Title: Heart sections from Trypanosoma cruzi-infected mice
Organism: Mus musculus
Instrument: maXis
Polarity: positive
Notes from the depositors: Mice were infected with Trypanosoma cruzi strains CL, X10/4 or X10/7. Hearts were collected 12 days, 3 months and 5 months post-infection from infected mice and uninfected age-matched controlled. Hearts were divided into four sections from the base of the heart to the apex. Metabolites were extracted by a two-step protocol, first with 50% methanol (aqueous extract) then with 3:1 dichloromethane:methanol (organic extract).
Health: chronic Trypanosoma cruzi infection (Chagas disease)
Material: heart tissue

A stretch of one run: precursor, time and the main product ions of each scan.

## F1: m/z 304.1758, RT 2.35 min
mz	RA
79.053	290
81.039	252
81.068	290
84.045	248
85.029	999
91.056	278
93.069	553
97.064	522
105.071	339
110.077	172
111.042	187
120.081	336
125.094	255
126.038	153
128.988	282
131.070	164
134.098	160
135.084	526
138.088	168
141.069	164
147.081	317
153.055	229
158.024	172
165.073	153
179.113	164
180.114	160
260.171	187
267.060	172

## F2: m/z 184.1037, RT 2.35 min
mz	RA
74.974	113
79.055	130
90.946	309
91.054	226
92.060	255
93.070	130
95.056	230
95.086	130
97.033	180
108.092	159
109.104	259
115.054	155
115.978	213
116.972	146
117.978	125
119.088	113
120.055	138
121.063	305
123.045	167
123.081	999
125.064	238
132.059	259
137.064	196
137.083	113
138.051	163
138.080	138
140.111	130
168.103	150

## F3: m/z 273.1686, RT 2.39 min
mz	RA
81.068	157
83.050	218
95.050	136
97.066	228
99.046	147
101.063	223
107.086	131
108.094	126
109.065	142
111.046	260
115.080	129
117.071	118
122.107	113
123.080	97
127.077	152
139.071	94
147.082	102
151.077	94
165.090	110
165.128	129
173.096	105
174.105	102
176.076	107
177.095	118
179.074	105
197.108	97
255.126	160
273.169	999

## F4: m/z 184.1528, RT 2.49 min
mz	RA
78.008	237
79.054	309
80.047	208
85.064	158
105.070	287
115.056	180
116.013	201
116.973	237
117.973	187
123.081	244
124.088	302
131.973	244
137.096	158
153.100	216
156.082	187
156.139	999
161.085	244
184.152	216

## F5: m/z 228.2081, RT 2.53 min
mz	RA
79.055	461
80.060	461
81.065	320
95.050	320
95.084	833
96.051	461
97.061	768
104.986	551
105.069	897
107.082	359
109.067	320
109.100	423
111.041	333
115.056	435
118.940	423
119.060	781
123.117	743
129.111	435
136.952	999
145.926	474
151.113	577
153.120	397
156.132	487
159.966	384
168.988	371
172.110	538
211.137	346
226.155	333

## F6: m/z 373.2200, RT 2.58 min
mz	RA
79.056	151
81.068	84
83.047	97
83.090	90
91.054	109
93.071	264
95.083	132
109.066	229
109.103	189
121.064	130
121.104	164
123.085	143
128.059	130
135.081	218
137.044	103
137.061	122
138.090	155
139.077	227
141.091	99
151.062	84
166.941	84
170.104	99
193.104	94
214.109	88
215.146	101
237.124	113
257.106	94
373.221	999

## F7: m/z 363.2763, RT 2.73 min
mz	RA
79.054	51
81.071	48
83.085	55
91.053	84
93.039	42
95.085	53
102.075	43
105.073	45
111.048	54
116.061	49
117.073	61
119.003	47
121.016	88
123.077	113
137.009	363
139.025	55
153.005	282
155.019	328
157.000	181
157.105	55
171.014	999
172.017	52
172.995	74
177.130	61
189.029	41
251.150	62
252.153	50
361.161	45

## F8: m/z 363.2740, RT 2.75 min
mz	RA
75.024	194
81.027	95
81.071	113
91.055	151
105.072	113
113.045	104
119.085	187
121.013	138
121.054	180
123.046	97
123.079	268
128.061	151
137.009	286
138.987	187
139.025	156
153.004	388
155.018	476
157.002	223
171.014	999
171.109	95
173.012	183
173.135	95
175.073	113
181.104	110
251.151	171
255.209	106
361.162	104
363.271	259

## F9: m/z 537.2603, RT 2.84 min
mz	RA
78.035	23
80.050	79
81.037	23
86.097	105
91.057	94
93.072	30
95.085	29
99.045	35
104.063	26
104.108	38
107.059	21
107.086	268
108.088	29
111.043	24
117.071	53
119.087	542
120.087	70
121.098	32
123.056	999
123.079	38
124.061	49
125.002	77
131.085	24
133.064	32
135.081	164
161.092	20
184.074	214
291.159	22

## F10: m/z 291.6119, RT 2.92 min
mz	RA
79.054	999
86.097	204
87.098	227
91.055	454
93.072	268
96.087	200
97.060	186
105.044	622
116.986	295
125.002	236
141.074	209
142.980	395
143.087	204
149.099	200
153.993	359
155.001	345
159.011	218
160.992	241
166.999	227
168.010	377
173.920	486
188.012	331
188.925	649
190.927	263
205.911	459
206.934	241
213.962	313
238.957	218

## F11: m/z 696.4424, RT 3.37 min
mz	RA
86.097	277
98.986	29
125.000	245
184.075	999
185.078	60
646.409	33
696.449	21

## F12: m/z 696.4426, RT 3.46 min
mz	RA
81.034	43
86.096	351
98.984	24
105.070	24
125.000	250
184.074	999
185.076	67
439.340	27
694.421	20

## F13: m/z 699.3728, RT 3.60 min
mz	RA
85.102	30
86.096	233
87.100	37
95.086	30
99.044	26
125.000	224
184.074	999
185.077	60
341.310	42
439.342	145
440.343	45

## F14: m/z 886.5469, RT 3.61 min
mz	RA
86.096	170
125.000	131
184.074	999
185.078	50

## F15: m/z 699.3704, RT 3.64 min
mz	RA
85.101	26
86.096	281
87.100	22
95.085	21
99.045	30
125.000	245
143.012	20
184.074	999
185.079	30
439.343	141
440.348	67

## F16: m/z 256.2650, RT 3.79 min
mz	RA
79.052	118
83.049	118
83.085	52
88.078	111
92.947	118
93.076	128
97.052	121
101.094	93
103.095	118
114.091	114
125.002	128
127.963	66
137.965	152
146.954	107
161.080	114
164.978	76
214.097	83
256.269	999

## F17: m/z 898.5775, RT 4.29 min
mz	RA
86.096	193
125.000	133
184.074	999
185.077	59

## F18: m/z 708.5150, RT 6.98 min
mz	RA
91.055	64
98.987	25
119.085	26
147.116	81
184.074	118
251.048	333
252.049	47
307.108	112
327.080	999
328.082	172
363.172	38
383.143	763
384.145	221
385.143	38
439.204	985
440.210	220
441.206	55
495.267	970
496.271	388
497.270	28
551.326	488
552.331	156
553.335	61
607.394	528
608.391	174
663.457	245
664.459	122
708.512	51

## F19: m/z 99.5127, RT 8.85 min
mz	RA
74.937	160
88.005	219
89.004	46
91.125	70
92.950	160
94.946	54
95.004	28
96.009	51
97.010	999
98.010	125

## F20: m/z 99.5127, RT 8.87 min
mz	RA
74.937	235
76.933	84
79.001	160
87.005	235
88.003	349
90.946	93
92.944	78
94.947	84
95.943	51
96.009	424
96.993	162
97.011	999
98.006	373

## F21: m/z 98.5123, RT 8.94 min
mz	RA
84.005	218
87.005	830
88.951	74
90.946	514
92.949	95
93.007	169
95.011	123
96.008	999
97.009	946

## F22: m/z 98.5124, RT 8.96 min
mz	RA
77.999	75
81.871	57
82.909	54
86.005	184
87.004	844
88.949	63
90.948	309
92.947	57
93.006	50
96.009	999
96.873	93
96.989	59
97.010	77

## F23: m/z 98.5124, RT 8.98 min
mz	RA
74.937	142
74.999	124
81.070	77
86.007	103
86.016	98
87.005	999
87.956	121
88.007	133
88.954	207
90.947	216
91.947	86
93.006	183
95.010	266
96.009	730
97.010	130

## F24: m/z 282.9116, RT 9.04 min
mz	RA
74.937	110
81.069	117
90.947	659
108.957	283
115.966	170
134.968	130
138.972	153
148.060	140
162.076	140
173.869	110
182.087	107
190.877	107
202.876	110
206.898	117
208.888	266
209.888	260
210.901	206
213.893	203
216.907	110
224.918	173
226.898	999
227.893	196
228.912	140
231.897	137
236.876	180
249.906	390
253.879	113
271.899	113

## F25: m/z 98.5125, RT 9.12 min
mz	RA
74.997	65
84.004	55
86.119	31
87.003	987
88.991	45
89.940	67
90.949	512
96.009	999

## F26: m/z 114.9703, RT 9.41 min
mz	RA
74.939	83
90.947	999
91.947	67
92.949	121
100.942	236
108.956	164
110.960	89

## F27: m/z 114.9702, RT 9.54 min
mz	RA
89.953	129
90.947	999
92.948	129
100.944	455
108.958	396
